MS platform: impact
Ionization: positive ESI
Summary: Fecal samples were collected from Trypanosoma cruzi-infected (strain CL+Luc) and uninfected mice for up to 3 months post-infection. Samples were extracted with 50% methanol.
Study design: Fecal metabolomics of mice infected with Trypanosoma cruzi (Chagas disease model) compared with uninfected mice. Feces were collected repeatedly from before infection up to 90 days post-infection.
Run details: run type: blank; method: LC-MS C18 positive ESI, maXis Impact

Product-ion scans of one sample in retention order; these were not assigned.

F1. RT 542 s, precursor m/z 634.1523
> 634.1534 <100>
> 357.0724 <27>
> 87.0503 <20>
> 117.0969 <14>
> 288.0173 <14>
> 358.0713 <14>
> 299.0666 <13>
> 225.0671 <12>
> 301.0617 <12>
> 356.0747 <11>
> 223.0669 <11>
> 302.0661 <10>
> 583.3964 <8>
> 73.0536 <8>
> 287.0091 <8>
> 361.0277 <7>
> 355.0708 <6>
> 421.8361 <6>

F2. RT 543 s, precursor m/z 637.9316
> 87.0497 <100>
> 635.1529 <85>
> 636.1522 <53>
> 637.9329 <40>
> 617.4036 <28>
> 175.1391 <25>
> 203.1323 <22>
> 117.0952 <16>
> 554.3815 <12>
> 409.2500 <12>
> 634.1531 <12>

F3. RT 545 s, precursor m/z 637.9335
> 87.0501 <100>
> 635.1490 <77>
> 636.1497 <38>
> 617.9125 <24>
> 233.1744 <15>
> 117.0976 <15>
> 583.4056 <11>
> 184.8943 <10>
> 533.3372 <9>

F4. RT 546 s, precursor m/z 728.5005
> 728.4983 <100>
> 117.0971 <14>
> 175.1369 <11>
> 233.1770 <7>
> 115.0795 <7>
> 389.2532 <5>
> 87.0530 <4>

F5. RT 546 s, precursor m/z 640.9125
> 640.9125 <100>
> 87.0497 <37>
> 637.6862 <10>
> 637.4392 <9>
> 637.9272 <9>
> 617.9026 <8>
> 203.1373 <8>
> 341.1910 <5>
> 533.3378 <5>
> 638.1863 <5>
> 617.4113 <5>
> 460.8142 <5>

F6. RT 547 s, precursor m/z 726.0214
> 117.0948 <100>
> 175.1358 <85>
> 233.1770 <43>
> 87.0499 <41>
> 447.3035 <30>
> 99.0863 <21>
> 505.3322 <20>

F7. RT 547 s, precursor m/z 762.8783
> 438.2886 <100>
> 117.0969 <86>
> 496.3334 <84>
> 447.2991 <81>
> 563.3771 <79>
> 186.1287 <72>
> 467.3128 <72>
> 679.4585 <70>
> 525.3537 <68>
> 157.1276 <62>
> 621.4196 <60>
> 87.0489 <58>
> 737.4967 <58>
> 380.2489 <55>
> 505.3371 <54>
> 525.8574 <52>
> 175.1368 <51>
> 496.8356 <49>
> 409.2703 <45>
> 467.8143 <44>
> 409.7704 <42>
> 115.0801 <42>
> 564.3810 <41>
> 233.1778 <41>
> 389.2516 <40>
> 612.4164 <40>
> 554.8741 <39>
> 108.0902 <37>
> 554.3784 <37>
> 99.0866 <36>
> 759.8559 <36>
> 380.7487 <35>
> 622.4167 <32>
> 244.1708 <31>
> 680.4591 <30>
> 438.7945 <30>

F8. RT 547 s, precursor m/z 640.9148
> 640.9128 <100>
> 87.0501 <37>
> 637.9377 <20>
> 637.6822 <17>
> 638.1885 <12>
> 617.4070 <10>
> 618.4127 <9>
> 617.9132 <8>
> 117.0988 <8>
> 203.1322 <6>
> 637.1843 <6>
> 637.4373 <6>
> 99.0876 <6>
> 284.8261 <5>

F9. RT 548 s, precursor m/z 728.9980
> 729.0015 <100>
> 233.1773 <13>
> 117.0969 <11>
> 727.4837 <9>
> 175.1384 <8>
> 447.2874 <4>
> 157.1077 <4>
> 186.1271 <4>
> 432.2895 <3>

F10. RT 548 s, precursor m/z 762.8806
> 505.3373 <100>
> 175.1374 <80>
> 621.4246 <77>
> 409.2726 <72>
> 438.2919 <71>
> 389.2539 <69>
> 737.5062 <65>
> 563.3770 <61>
> 447.2959 <61>
> 117.0948 <58>
> 496.3364 <54>
> 467.3078 <54>
> 115.0811 <47>
> 525.3472 <44>
> 679.4619 <40>
> 380.2484 <38>
> 467.8135 <38>
> 233.1773 <34>
> 157.1262 <33>
> 186.1296 <31>
> 554.3702 <31>
> 87.0492 <29>
> 738.5061 <27>
> 448.3004 <26>
> 438.7912 <26>
> 409.7736 <24>
> 215.1500 <24>
> 564.3826 <24>
> 99.0851 <23>
> 525.8538 <22>
> 526.3666 <21>
> 496.8306 <21>
> 583.3879 <21>
> 641.4391 <20>
> 166.1315 <20>
> 313.1949 <20>

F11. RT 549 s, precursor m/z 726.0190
> 117.0952 <100>
> 233.1761 <68>
> 175.1360 <47>
> 115.0800 <30>
> 291.2200 <29>
> 87.0486 <28>
> 176.1412 <27>
> 371.2422 <27>
> 157.1086 <23>

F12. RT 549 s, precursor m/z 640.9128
> 640.9146 <100>
> 637.9351 <23>
> 637.6809 <18>
> 87.0508 <17>
> 617.4026 <15>
> 638.1738 <12>
> 637.4311 <7>
> 617.9119 <7>
> 638.4479 <6>

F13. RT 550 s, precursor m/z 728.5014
> 728.5025 <100>
> 117.0961 <18>
> 175.1357 <11>
> 108.0922 <8>
> 233.1798 <7>
> 447.2944 <6>
> 186.1272 <6>
> 234.1823 <5>
> 157.1271 <5>
> 620.4145 <5>
> 505.3374 <4>
> 99.0856 <4>
> 81.0385 <4>
> 667.5008 <4>

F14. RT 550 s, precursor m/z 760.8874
> 117.0961 <100>
> 438.2880 <91>
> 496.3354 <78>
> 175.1375 <78>
> 467.3127 <66>
> 409.2709 <62>
> 447.2935 <58>
> 409.7701 <52>
> 679.4594 <52>
> 505.3340 <51>
> 186.1300 <50>
> 233.1782 <45>
> 467.8121 <45>
> 99.0853 <44>
> 389.2526 <43>
> 115.0796 <42>
> 525.3515 <40>
> 554.3760 <40>
> 737.5095 <40>
> 621.4232 <40>
> 371.2445 <40>
> 525.8532 <37>
> 157.1249 <33>
> 448.3018 <32>
> 554.8738 <30>
> 564.3869 <28>
> 157.1090 <28>
> 380.2487 <28>
> 351.2279 <27>
> 563.3770 <26>
> 108.0915 <26>
> 313.1987 <25>
> 583.8935 <25>
> 496.8354 <24>
> 612.4178 <24>
> 438.7840 <24>

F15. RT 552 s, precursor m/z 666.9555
> 87.0495 <100>
> 203.1327 <28>
> 117.0970 <27>
> 646.4406 <22>
> 233.1790 <20>
> 646.9337 <19>
> 175.1385 <18>
> 647.4256 <18>
> 101.1028 <17>

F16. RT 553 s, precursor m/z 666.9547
> 87.0491 <100>
> 646.9352 <29>
> 203.1307 <16>
> 663.4501 <15>
> 646.4339 <13>
> 175.1346 <11>
> 359.2089 <11>
> 200.1269 <11>
> 233.1808 <10>
> 400.2380 <9>
> 417.2459 <8>
> 117.0984 <8>

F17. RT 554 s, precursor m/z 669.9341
> 669.9334 <100>
> 87.0504 <25>
> 203.1341 <7>
> 646.4320 <5>
> 646.9359 <5>
> 475.2956 <4>
> 613.9209 <4>
> 117.0975 <3>
> 647.4283 <3>
> 418.2525 <3>
> 233.1769 <3>
> 341.1959 <3>
> 119.1020 <3>
> 591.3914 <3>
> 533.3466 <3>

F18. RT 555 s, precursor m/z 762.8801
> 175.1353 <100>
> 737.5038 <79>
> 438.2903 <77>
> 447.2941 <75>
> 621.4175 <65>
> 467.3066 <62>
> 117.0966 <60>
> 505.3346 <59>
> 409.2687 <57>
> 380.2497 <56>
> 233.1778 <56>
> 496.3337 <55>
> 186.1276 <55>
> 679.4620 <55>
> 389.2539 <51>
> 563.3773 <48>
> 157.1051 <45>
> 525.3538 <44>
> 157.1259 <44>
> 429.2874 <44>
> 554.3746 <41>
> 467.8129 <37>
> 738.5095 <36>
> 554.8804 <36>
> 99.0863 <34>
> 438.7933 <32>
> 583.8970 <31>
> 680.4667 <27>
> 108.0911 <26>
> 525.8547 <25>
> 564.3795 <25>
> 612.4197 <25>
> 439.2866 <24>
> 409.7676 <24>
> 371.2473 <22>
> 390.2617 <21>

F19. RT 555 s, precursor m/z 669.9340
> 669.9340 <100>
> 87.0504 <23>
> 646.4323 <13>
> 646.9246 <9>
> 417.2503 <7>
> 117.0970 <5>
> 115.0787 <5>
> 203.1328 <4>
> 81.0384 <4>
> 341.1976 <4>
> 389.2448 <3>
> 419.2736 <3>

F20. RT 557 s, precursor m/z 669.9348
> 669.9348 <100>
> 87.0496 <24>
> 646.9285 <8>
> 417.2523 <7>
> 175.1363 <6>
> 646.4229 <6>
> 203.1290 <5>
> 533.3356 <5>
> 371.2462 <5>
> 157.1284 <5>
> 496.3255 <5>
> 647.4414 <4>
> 438.2938 <4>
> 518.8493 <4>
> 99.0847 <4>
> 475.3141 <4>

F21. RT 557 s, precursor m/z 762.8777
> 117.0957 <100>
> 447.2971 <84>
> 438.2921 <84>
> 175.1374 <79>
> 737.5023 <73>
> 563.3749 <73>
> 496.3320 <72>
> 505.3382 <63>
> 467.3130 <63>
> 621.4193 <61>
> 389.2558 <58>
> 233.1796 <58>
> 467.8135 <58>
> 679.4611 <54>
> 409.2665 <54>
> 525.3524 <53>
> 380.2491 <48>
> 157.1269 <47>
> 438.7932 <47>
> 108.0912 <45>
> 612.4127 <40>
> 583.3965 <37>
> 186.1292 <36>
> 115.0812 <35>
> 351.2254 <35>
> 215.1517 <34>
> 564.3879 <31>
> 583.8931 <31>
> 525.8502 <31>
> 291.2212 <30>
> 448.3067 <26>
> 554.3734 <26>
> 409.7723 <25>
> 313.2006 <24>
> 380.7545 <23>
> 429.2757 <23>

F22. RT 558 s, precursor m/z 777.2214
> 117.0958 <100>
> 175.1369 <62>
> 115.0790 <61>
> 389.2539 <58>
> 447.2966 <58>
> 737.5021 <52>
> 409.2722 <50>
> 186.1273 <45>
> 233.1768 <44>
> 99.0885 <43>
> 576.3840 <42>
> 433.2818 <41>
> 723.4810 <39>
> 489.3210 <38>
> 547.3636 <38>
> 491.3205 <37>
> 547.8756 <36>
> 505.3355 <35>
> 157.1115 <34>
> 137.1118 <32>
> 518.3514 <32>
> 665.4354 <32>
> 506.3362 <32>
> 445.2816 <31>
> 607.4058 <30>
> 409.7690 <30>
> 402.2664 <28>
> 373.2368 <28>
> 335.2210 <28>
> 438.2997 <28>
> 215.1494 <27>
> 583.3924 <27>
> 108.0914 <26>
> 438.7815 <26>
> 313.2021 <25>
> 605.4111 <25>

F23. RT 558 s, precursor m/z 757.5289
> 757.5226 <100>
> 117.0954 <39>
> 175.1372 <29>
> 505.3372 <21>
> 467.3117 <21>
> 447.2930 <18>
> 438.2945 <17>
> 679.4636 <17>
> 233.1790 <16>
> 563.3802 <15>
> 621.4183 <15>
> 737.5065 <15>
> 157.1261 <13>
> 389.2556 <12>
> 496.3334 <11>
> 186.1291 <11>
> 137.1127 <11>
> 409.2709 <10>
> 496.8342 <9>
> 554.3747 <9>
> 99.0874 <9>
> 409.7740 <9>
> 108.0915 <9>
> 525.3525 <8>
> 244.1709 <8>
> 115.0786 <8>
> 380.2518 <8>
> 680.4617 <8>
> 467.8163 <8>
> 87.0486 <8>
> 81.0387 <7>
> 448.2956 <7>
> 371.2478 <7>
> 564.3784 <7>
> 525.8576 <6>
> 215.1459 <6>

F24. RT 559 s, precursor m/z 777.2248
> 117.0969 <100>
> 175.1380 <64>
> 438.2946 <61>
> 447.2974 <59>
> 99.0851 <51>
> 409.2707 <48>
> 505.3334 <47>
> 157.1280 <45>
> 496.3311 <43>
> 431.2817 <42>
> 621.4260 <40>
> 563.3817 <38>
> 380.2484 <38>
> 108.0905 <37>
> 518.3475 <37>
> 351.2284 <37>
> 115.0801 <37>
> 233.1753 <36>
> 375.2436 <35>
> 371.2467 <35>
> 433.2877 <35>
> 467.3102 <35>
> 215.1527 <34>
> 291.2202 <33>
> 576.8840 <32>
> 489.3200 <32>
> 179.1217 <32>
> 723.4850 <32>
> 460.8011 <31>
> 137.1118 <31>
> 738.5098 <31>
> 186.1276 <29>
> 467.8163 <29>
> 679.4601 <28>
> 665.4503 <27>
> 489.8349 <27>

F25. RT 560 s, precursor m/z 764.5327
> 764.5300 <100>
> 117.0965 <19>
> 737.5029 <18>
> 467.3132 <18>
> 409.2722 <17>
> 438.2899 <16>
> 389.2527 <13>
> 175.1371 <13>
> 447.2981 <13>
> 679.4647 <12>
> 380.2471 <12>
> 496.3342 <11>
> 583.3958 <11>
> 505.3366 <11>
> 438.7912 <10>
> 563.3778 <10>
> 525.3490 <10>
> 409.7729 <10>
> 621.4234 <9>
> 496.8368 <8>
> 186.1286 <8>
> 554.3770 <8>
> 467.8154 <8>
> 313.1987 <7>
> 99.0858 <7>
> 157.1084 <6>
> 331.2126 <6>
> 233.1765 <6>
> 448.2934 <6>
> 583.8914 <6>
> 564.3805 <6>
> 680.4675 <6>
> 157.1252 <6>
> 351.2293 <6>
> 371.2433 <5>
> 506.3461 <5>

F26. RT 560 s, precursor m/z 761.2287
> 758.0231 <100>
> 757.5214 <54>
> 758.5242 <42>
> 467.3129 <28>
> 409.2694 <27>
> 496.3338 <27>
> 117.0959 <26>
> 438.2924 <26>
> 737.5043 <24>
> 505.3400 <21>
> 175.1373 <20>
> 679.4655 <20>
> 554.3762 <19>
> 525.3537 <19>
> 563.3831 <19>
> 447.2932 <18>
> 759.0280 <18>
> 186.1285 <17>
> 583.3948 <16>
> 157.1266 <15>
> 467.8139 <15>
> 438.7876 <14>
> 621.4144 <14>
> 233.1784 <14>
> 389.2548 <13>
> 496.8351 <13>
> 409.7697 <12>
> 87.0496 <12>
> 380.2463 <11>
> 313.2030 <10>
> 583.8923 <9>
> 273.1909 <9>
> 371.2437 <8>
> 525.8527 <8>
> 448.3003 <8>
> 331.2121 <8>

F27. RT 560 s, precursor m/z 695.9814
> 87.0503 <100>
> 695.9797 <71>
> 117.0968 <48>
> 203.1327 <37>
> 313.2026 <33>
> 200.1239 <31>
> 675.9553 <26>
> 554.3652 <21>
> 233.1786 <21>
> 262.1760 <20>
> 175.1360 <20>
> 133.0900 <20>

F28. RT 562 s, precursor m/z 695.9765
> 87.0501 <100>
> 203.1306 <35>
> 695.9697 <26>
> 117.0953 <26>
> 115.0817 <23>
> 233.1797 <17>
> 533.3356 <16>
> 175.1387 <16>
> 675.9543 <15>
> 157.1243 <14>
> 409.2685 <13>
> 675.4484 <13>
> 621.4171 <13>
> 676.4505 <11>
> 649.4169 <11>
> 692.4651 <11>
> 341.1905 <10>
> 261.1758 <10>
> 679.4838 <9>
> 525.3569 <9>
> 99.0845 <8>
> 692.9817 <8>

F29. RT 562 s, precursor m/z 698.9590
> 698.9539 <100>
> 87.0504 <23>
> 696.2222 <14>
> 695.9710 <12>
> 696.4713 <8>
> 675.4531 <6>
> 696.7254 <5>
> 203.1323 <4>
> 695.7265 <4>
> 341.1984 <4>
> 417.2543 <4>
> 533.3300 <4>
> 184.0767 <4>
> 255.1628 <4>
> 697.0048 <3>
> 108.0898 <3>
> 145.0892 <3>
> 117.0973 <3>
> 399.2369 <3>
> 475.2986 <3>
> 675.9502 <3>

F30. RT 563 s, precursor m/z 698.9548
> 698.9568 <100>
> 87.0502 <21>
> 696.4732 <10>
> 696.2234 <10>
> 695.9731 <10>
> 203.1330 <9>
> 675.4454 <7>
> 696.7183 <5>
> 696.9653 <4>
> 675.9485 <4>
> 676.4535 <4>
> 157.1275 <3>
> 417.2519 <3>
> 233.1795 <3>
> 88.0557 <2>
> 145.0910 <2>
> 229.1486 <2>
> 533.3200 <2>
> 117.0955 <2>
> 319.2248 <2>
> 175.1365 <2>
> 475.2782 <2>
> 669.9580 <2>
> 341.2011 <2>
> 399.2403 <2>
> 697.2174 <2>
